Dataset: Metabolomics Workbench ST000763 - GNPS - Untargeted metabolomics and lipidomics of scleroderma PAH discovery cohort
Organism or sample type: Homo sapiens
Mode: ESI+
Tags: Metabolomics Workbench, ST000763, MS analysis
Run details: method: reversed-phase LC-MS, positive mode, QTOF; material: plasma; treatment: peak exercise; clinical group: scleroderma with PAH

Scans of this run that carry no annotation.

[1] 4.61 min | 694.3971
[74.0984, 10],[509.1808, 1],[579.5320, 16],[621.3088, 3]
[694.3964, 100]

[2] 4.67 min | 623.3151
[215.1424, 1],[216.1478, 1],[223.0521, 5],[224.0551, 4]
[225.0572, 2],[271.2058, 2],[272.2092, 3],[273.2122, 2]
[279.1143, 3],[280.1184, 4],[281.1209, 2],[335.1784, 2]
[336.1808, 4],[337.1856, 4],[398.0630, 1],[399.0676, 1]
[434.1586, 1],[435.1620, 1],[453.1234, 2],[454.1266, 5]
[455.1292, 8],[509.1844, 3],[510.1887, 16],[511.1919, 32]
[566.2496, 5],[567.2543, 25],[621.3322, 1],[623.3165, 100]

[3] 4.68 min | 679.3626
[59.0634, 12],[271.2025, 1],[335.1761, 1],[453.1237, 1]
[509.1838, 4],[565.2479, 3],[621.3114, 16],[677.1950, 1]
[679.3628, 100]

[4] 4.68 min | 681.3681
[215.1427, 4],[223.0513, 7],[271.2058, 9],[279.1144, 10]
[335.1771, 15],[397.0598, 3],[453.1215, 14],[509.1841, 36]
[565.2466, 45],[621.3082, 100],[622.3176, 3],[681.3713, 8]

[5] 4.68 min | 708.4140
[88.1130, 41],[509.1872, 2],[565.2477, 2],[621.3088, 18]
[706.1467, 4],[708.4040, 100]

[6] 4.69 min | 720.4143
[55.0570, 1],[83.0867, 3],[100.1127, 22],[184.0731, 1]
[433.1528, 1],[509.1835, 2],[565.2461, 2],[621.3085, 32]
[718.1107, 3],[720.4115, 100]

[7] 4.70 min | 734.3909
[114.0917, 9],[184.0710, 2],[223.0505, 2],[335.1760, 2]
[453.1200, 2],[509.1838, 8],[565.2438, 6],[621.3080, 73]
[674.2143, 2],[734.3924, 100]

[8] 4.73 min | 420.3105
[57.0729, 15],[58.0750, 3],[71.0873, 36],[72.0910, 9]
[85.1031, 23],[86.1063, 9],[121.0288, 2],[127.1486, 28]
[128.1514, 12],[129.0172, 3],[149.0232, 100],[150.0268, 45]
[167.0357, 6],[168.0321, 2],[185.0808, 6],[217.0314, 2]
[273.0962, 2],[275.1638, 19],[276.1689, 37],[293.1758, 8]
[294.1813, 16],[297.0059, 3],[309.0446, 3],[313.0045, 14]
[325.0410, 13],[329.1594, 4],[337.1872, 5],[367.3358, 3]
[367.3496, 2],[385.1294, 3],[385.3447, 6],[403.1550, 2]
[403.2316, 6],[403.2908, 2],[403.3326, 2],[403.3777, 6]

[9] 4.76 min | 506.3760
[88.0769, 27],[88.1134, 100],[116.1426, 2],[419.3181, 2]
[446.3747, 5]

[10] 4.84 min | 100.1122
[53.0438, 4],[55.0581, 100],[83.0878, 68],[100.1142, 57]

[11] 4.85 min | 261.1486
[54.9882, 9],[98.9763, 100],[99.9781, 33],[100.1104, 23]
[139.9938, 9],[140.0027, 18],[140.0389, 9],[141.0064, 25]
[141.0386, 27],[158.9948, 33],[159.0325, 60],[160.0005, 34]
[160.0383, 49],[201.0511, 38],[201.0665, 22],[201.1006, 5]
[220.0940, 11],[226.1407, 17]

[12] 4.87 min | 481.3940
[59.0634, 4],[83.0856, 3],[88.0762, 4],[88.1134, 18]
[89.1170, 7],[100.1129, 4],[138.0637, 3],[163.0761, 2]
[219.1757, 3],[257.0185, 2],[263.1893, 2],[281.0563, 2]
[292.2029, 3],[292.2234, 4],[373.3061, 3],[386.3462, 13]
[386.3744, 3],[394.2487, 3],[400.3704, 6],[403.3497, 6]
[404.3628, 20],[413.2557, 2],[413.2810, 4],[418.3765, 19]
[423.2383, 5],[428.3646, 15],[440.3580, 4],[445.3813, 10]
[446.3740, 100],[464.3832, 27]

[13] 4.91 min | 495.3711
[59.0617, 2],[125.0598, 9],[153.0541, 21],[169.0479, 4]
[301.1372, 4],[363.3378, 5],[391.3683, 3],[413.2635, 64]
[417.3236, 3],[419.3519, 100],[495.3642, 85]

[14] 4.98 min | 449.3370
[59.0629, 67],[350.3423, 26],[449.3380, 100]

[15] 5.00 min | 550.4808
[83.0857, 1],[88.0784, 11],[88.1112, 17],[100.1139, 14]
[118.1220, 1],[132.1347, 1],[165.0881, 3],[169.1027, 1]
[187.1089, 2],[205.9833, 1],[231.1327, 6],[318.1093, 11]
[319.1899, 15],[438.2030, 5],[451.2709, 4],[451.3443, 6]
[490.2555, 29],[491.3839, 1],[492.2697, 1],[494.2483, 20]
[497.4392, 3],[515.4551, 13],[533.2763, 4],[533.3040, 6]
[533.3865, 6],[533.4474, 10],[550.4851, 100]

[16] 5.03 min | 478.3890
[88.0772, 13],[88.1135, 100],[418.1663, 4],[433.3312, 2]
[478.3825, 97]

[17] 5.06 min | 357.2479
[88.1166, 9],[101.1143, 4],[102.1316, 2],[104.1051, 2]
[118.9175, 4],[162.9450, 32],[163.9536, 3],[222.0130, 10]
[227.1331, 1],[236.2372, 13],[238.1305, 4],[239.1509, 7]
[258.1472, 1],[294.2072, 1],[340.3298, 6],[348.2342, 4]
[348.2499, 16],[357.2493, 100]

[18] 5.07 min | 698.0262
[146.9801, 2],[514.4574, 73],[515.4626, 45],[638.1625, 2]
[638.4502, 100],[639.4575, 75],[696.2834, 2],[696.3064, 3]
[698.0248, 17]

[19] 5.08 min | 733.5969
[184.0730, 26],[675.5427, 100],[733.5913, 25]

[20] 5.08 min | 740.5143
[88.0772, 13],[88.1129, 35],[119.0840, 5],[184.0721, 20]
[350.3413, 17],[359.2534, 9],[364.2688, 10],[514.4532, 22]
[515.4565, 10],[519.3664, 13],[557.4711, 10],[581.4883, 11]
[617.4110, 7],[638.4521, 35],[639.4542, 15],[680.4371, 4]
[680.5576, 14],[681.3541, 4],[681.4622, 8],[681.4999, 9]
[682.5504, 11],[697.5261, 100],[698.5264, 100],[699.4886, 4]
[699.5521, 10],[709.4984, 5],[719.4865, 6],[720.5175, 5]
[720.5298, 4],[722.5081, 57]

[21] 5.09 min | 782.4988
[184.0720, 20],[514.4556, 10],[616.4083, 2],[617.4109, 6]
[638.4526, 27],[697.5226, 100],[720.5050, 4],[764.5448, 2]
[764.5726, 2]

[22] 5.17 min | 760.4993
[184.0738, 24],[185.0770, 4],[701.5604, 9],[702.5647, 100]

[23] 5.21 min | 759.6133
[184.0732, 26],[701.5576, 100],[759.6088, 18]

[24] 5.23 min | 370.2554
[55.0599, 1],[57.0711, 1],[82.0704, 1],[83.0888, 3]
[84.0791, 1],[86.0994, 3],[88.1166, 3],[100.1116, 3]
[118.9181, 4],[136.9303, 4],[162.9464, 25],[163.0787, 1]
[197.1234, 1],[222.0182, 7],[227.1345, 1],[239.1491, 1]
[262.2540, 17],[269.1334, 2],[271.1290, 2],[287.1331, 2]
[292.1997, 1],[294.2154, 4],[308.2639, 2],[334.3188, 1]
[353.3380, 1],[353.3460, 4],[361.2512, 15],[370.2585, 100]

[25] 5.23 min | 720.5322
[100.1130, 6],[184.0723, 6],[280.2664, 1],[500.4820, 7]
[518.4916, 8],[621.3450, 56],[680.4372, 3],[690.9970, 5]
[720.5322, 100]

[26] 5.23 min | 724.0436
[146.9832, 4],[500.4850, 3],[540.4747, 79],[541.4789, 56]
[664.4667, 95],[665.4710, 100],[722.2150, 3],[724.0374, 17]

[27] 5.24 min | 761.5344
[184.0725, 19],[185.0755, 6],[186.0751, 2],[219.1744, 26]
[632.3320, 10],[664.4609, 3],[688.3961, 9],[702.5665, 12]
[703.5637, 100],[723.5446, 11],[731.5190, 6],[744.4657, 6]

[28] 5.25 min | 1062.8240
[184.0716, 10],[540.4800, 7],[575.5032, 8],[664.4615, 12]
[701.5623, 100],[702.5421, 4],[702.5703, 7],[723.5416, 67]
[724.5364, 7],[1062.8226, 68]

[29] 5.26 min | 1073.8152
[540.4786, 3],[664.4675, 12],[723.5400, 100],[724.5486, 9]
[1073.8145, 66]

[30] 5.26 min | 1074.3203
[540.4753, 7],[541.4788, 3],[664.4680, 19],[665.4716, 10]
[723.5394, 100],[724.5437, 49],[725.5455, 2],[1074.3159, 79]
